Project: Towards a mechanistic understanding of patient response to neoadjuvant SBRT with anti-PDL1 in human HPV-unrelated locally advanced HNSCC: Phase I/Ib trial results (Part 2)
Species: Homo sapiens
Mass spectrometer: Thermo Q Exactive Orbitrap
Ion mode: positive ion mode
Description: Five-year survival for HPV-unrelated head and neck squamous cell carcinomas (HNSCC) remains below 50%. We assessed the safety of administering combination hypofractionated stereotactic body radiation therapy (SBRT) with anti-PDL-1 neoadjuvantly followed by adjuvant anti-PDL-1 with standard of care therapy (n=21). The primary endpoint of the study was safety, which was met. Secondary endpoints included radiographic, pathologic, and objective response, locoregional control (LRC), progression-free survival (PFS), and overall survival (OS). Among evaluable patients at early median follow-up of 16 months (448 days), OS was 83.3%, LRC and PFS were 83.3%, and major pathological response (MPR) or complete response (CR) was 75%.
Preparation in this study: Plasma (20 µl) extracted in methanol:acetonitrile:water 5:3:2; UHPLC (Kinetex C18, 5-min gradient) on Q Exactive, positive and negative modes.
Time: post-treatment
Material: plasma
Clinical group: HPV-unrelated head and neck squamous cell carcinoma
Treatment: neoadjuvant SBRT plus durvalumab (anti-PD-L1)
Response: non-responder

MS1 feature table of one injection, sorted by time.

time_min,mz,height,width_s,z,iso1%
3.81,419.755,1.9e5,5,-,-
3.81,129.536,1.6e5,3,-,-
3.81,408.247,1.5e5,4,2,72
3.81,131.023,1.3e5,4,-,-
3.81,174.983,1.3e5,2,-,-
3.81,430.747,1.3e5,4,-,-
3.81,310.663,1.1e5,2,-,-
3.81,544.339,1.1e5,3,-,-
3.81,433.297,1.1e5,3,-,-
3.81,813.682,1.1e5,4,-,-
3.81,367.991,1.0e5,5,-,-
3.81,731.605,9.7e4,4,-,-
3.81,141.951,9.7e4,10,-,-
3.81,108.961,8.6e4,2,-,-
3.81,106.952,8.2e4,3,-,-
3.82,167.986,2.3e5,4,-,-
3.82,121.023,2.2e5,3,-,-
3.82,525.008,2.2e5,5,-,-
3.82,122.964,1.6e5,4,-,-
3.82,108.523,1.3e5,4,-,-
3.82,153.948,1.2e5,10,-,-
3.82,483.981,1.1e5,7,-,-
3.82,150.988,1.1e5,16,-,-
3.82,527.004,9.4e4,5,-,-
3.82,183.982,7.5e4,3,-,-
3.82,145.980,2.1e5,8,-,-
3.82,432.763,1.5e5,3,-,-
3.82,478.329,1.4e5,4,-,-
3.82,204.011,1.3e5,4,-,-
3.82,239.117,1.2e5,10,-,-
3.82,369.351,1.1e5,6,-,-
3.82,378.744,1.0e5,2,-,-
3.82,207.501,8.3e4,4,-,-
3.82,289.132,8.2e4,5,-,-
3.83,134.530,1.7e5,4,-,-
3.83,243.002,1.7e5,5,-,-
3.83,70.991,1.3e5,6,-,-
3.83,484.980,1.2e5,6,-,-
3.83,123.955,9.8e4,4,-,-
3.83,244.997,8.5e4,3,-,-
3.83,142.983,3.4e5,5,-,-
3.83,81.045,2.7e5,18,-,-
3.83,310.161,2.7e5,5,-,-
3.83,92.503,2.4e5,4,-,-
3.83,173.030,2.1e5,9,-,-
3.83,100.956,2.0e5,12,-,-
3.83,115.516,1.9e5,4,-,-
3.83,191.982,1.8e5,4,-,-
3.83,421.265,1.5e5,4,-,-
3.83,108.517,1.3e5,5,-,-
3.83,108.524,1.2e5,3,-,-
3.83,146.989,1.1e5,4,-,-
3.83,151.996,1.1e5,19,-,-
3.83,183.948,9.1e4,3,-,-
3.84,118.028,2.3e5,8,-,-
3.84,70.492,3.0e5,10,-,-
3.84,102.128,3.0e5,11,-,-
3.84,481.981,2.9e5,12,-,-
3.84,69.993,2.7e5,8,-,-
3.84,188.978,2.5e5,8,-,-
3.84,143.959,2.2e5,6,-,-
3.84,344.013,2.2e5,7,-,-
3.84,129.524,1.8e5,4,-,-
3.84,102.066,1.6e5,8,-,-
3.84,225.986,1.6e5,20,-,-
3.84,95.060,1.6e5,7,-,-
3.84,302.019,1.5e5,6,-,-
3.84,326.937,1.4e5,2,-,-
3.84,177.087,1.4e5,6,-,-
3.84,88.112,1.2e5,16,-,-
3.84,137.964,9.2e4,16,-,-
3.85,145.035,1.6e5,21,-,-
3.85,329.030,8.4e4,5,-,-
3.85,489.958,9.1e4,4,-,-
3.85,517.958,7.2e4,2,-,-
3.86,142.983,2.3e5,13,-,-
3.86,139.924,8.8e4,2,-,-
3.86,147.984,7.6e4,3,-,-
3.86,194.985,7.3e4,3,-,-
3.87,285.908,3.4e5,7,-,-
3.87,178.949,3.2e5,10,-,-
3.87,349.007,2.6e5,5,-,-
3.87,112.516,2.0e5,7,-,-
3.87,121.958,1.8e5,7,-,-
3.87,184.018,1.3e5,6,-,-
3.87,125.038,8.5e4,2,-,-
3.87,168.484,8.3e4,2,-,-
3.87,219.499,7.6e4,2,-,-
3.88,113.518,2.6e5,5,-,-
3.88,166.999,1.2e5,18,-,-
3.88,92.006,8.6e4,3,-,-
3.88,235.180,8.1e4,3,-,-
3.88,118.527,1.9e5,5,-,-
3.88,114.518,1.7e5,4,-,-
3.88,134.928,1.3e5,3,-,-
3.89,132.056,1.5e5,7,-,-
3.89,200.991,6.2e4,2,-,-
3.89,168.995,5.1e4,3,-,-
3.90,79.498,2.4e5,11,-,-
3.90,96.960,2.4e5,6,-,-
3.90,286.906,1.8e5,5,-,-
3.90,194.096,1.5e5,5,-,-
3.90,159.986,1.4e5,15,-,-
3.90,133.930,1.3e5,9,-,-
3.90,217.985,1.2e5,10,-,-
3.90,202.010,1.1e5,12,-,-
3.90,313.853,9.4e4,7,-,-
3.90,125.956,7.9e4,3,-,-
3.90,281.913,7.8e4,4,-,-
3.90,343.852,7.5e4,4,-,-
3.90,280.915,3.4e5,4,-,-
3.90,129.536,3.0e5,2,-,-
3.90,241.001,2.9e5,5,-,-
3.90,202.973,2.7e5,3,-,-
3.90,311.855,1.9e5,6,-,-
3.90,325.937,1.6e5,9,-,-
3.90,203.971,1.4e5,11,-,-
3.90,244.000,1.2e5,4,-,-
3.90,184.485,1.1e5,9,-,-
3.90,272.881,1.0e5,2,-,-
3.90,342.854,7.3e4,3,-,-
3.91,92.006,8.0e4,3,-,-
3.91,303.883,7.9e4,6,-,-
3.92,241.883,3.4e5,7,-,-
3.92,89.002,1.1e5,4,-,-
3.92,339.855,1.1e5,5,-,-
3.92,132.102,9.5e4,10,-,-
3.92,250.972,6.7e4,4,-,-
3.92,72.937,3.4e5,3,-,-
3.92,321.884,3.1e5,9,-,-
3.92,139.998,2.8e5,7,-,-
3.92,99.959,2.1e5,12,-,-
3.92,326.880,1.4e5,8,-,-
3.92,254.915,1.3e5,4,-,-
3.92,170.980,1.2e5,3,-,-
3.92,270.886,1.0e5,4,-,-
3.93,197.037,2.8e5,7,-,-
3.93,149.953,2.8e5,16,-,-
3.93,122.964,1.6e5,8,-,-
3.93,336.909,9.5e4,7,-,-
3.93,145.170,8.7e4,7,-,-
3.93,78.500,7.6e4,3,-,-
3.93,233.138,7.1e4,2,-,-
3.93,186.986,3.2e5,14,-,-
3.93,119.523,2.4e5,8,-,-
3.93,332.911,1.4e5,4,-,-
3.93,77.001,9.3e4,12,-,-
3.93,175.511,9.1e4,9,-,-
3.93,189.489,8.0e4,2,-,-
3.93,482.983,6.9e4,2,-,-
3.94,112.955,1.6e5,8,-,-
3.94,323.882,1.3e5,4,-,-
3.94,178.026,1.2e5,9,-,-
3.94,112.522,1.1e5,3,-,-
3.94,235.180,8.0e4,11,-,-
3.94,487.962,7.9e4,5,-,-
3.94,101.011,7.8e4,5,-,-
3.94,317.889,9.1e4,6,-,-
3.94,275.938,8.0e4,3,-,-
3.95,202.509,1.2e5,17,-,-
3.95,69.495,7.7e4,5,-,-
3.95,327.857,5.4e4,2,-,-
3.95,105.520,2.3e5,12,-,-
3.95,169.002,2.1e5,5,-,-
3.95,133.033,1.8e5,5,-,-
3.95,120.015,9.3e4,8,-,-
3.95,162.472,8.3e4,4,-,-
3.96,139.963,3.4e5,9,-,-
3.96,310.854,3.1e5,8,-,-
3.96,222.016,2.9e5,8,-,-
3.96,120.025,2.5e5,2,-,-
3.96,329.918,2.2e5,5,-,-
3.96,87.004,2.1e5,10,-,-
3.96,290.886,2.0e5,7,-,-
3.96,190.967,2.0e5,5,-,-
3.96,142.991,2.0e5,19,-,-
3.96,169.006,1.8e5,7,-,-
3.96,107.517,1.7e5,6,-,-
3.96,312.853,1.5e5,3,-,-
3.96,212.011,1.3e5,6,-,-
3.96,223.014,1.3e5,16,-,-
3.96,306.862,1.3e5,6,-,-
3.96,341.853,1.1e5,11,-,-
3.96,187.984,9.9e4,9,-,-
3.96,242.022,9.6e4,13,-,-
3.96,442.970,9.5e4,10,-,-
3.96,202.016,9.2e4,4,-,-
3.96,125.956,8.3e4,6,-,-
3.96,134.928,8.0e4,4,-,-
3.97,133.927,3.4e5,11,-,-
3.97,219.981,5.3e4,2,-,-
3.98,147.970,2.9e5,8,-,-
3.98,326.919,2.6e5,7,-,-
3.98,166.004,2.4e5,12,-,-
3.98,129.958,2.0e5,10,-,-
3.98,161.494,1.9e5,8,-,-
3.98,316.891,1.8e5,5,-,-
3.98,127.972,1.6e5,7,-,-
3.98,313.928,1.5e5,9,-,-
3.98,193.999,1.5e5,5,-,-
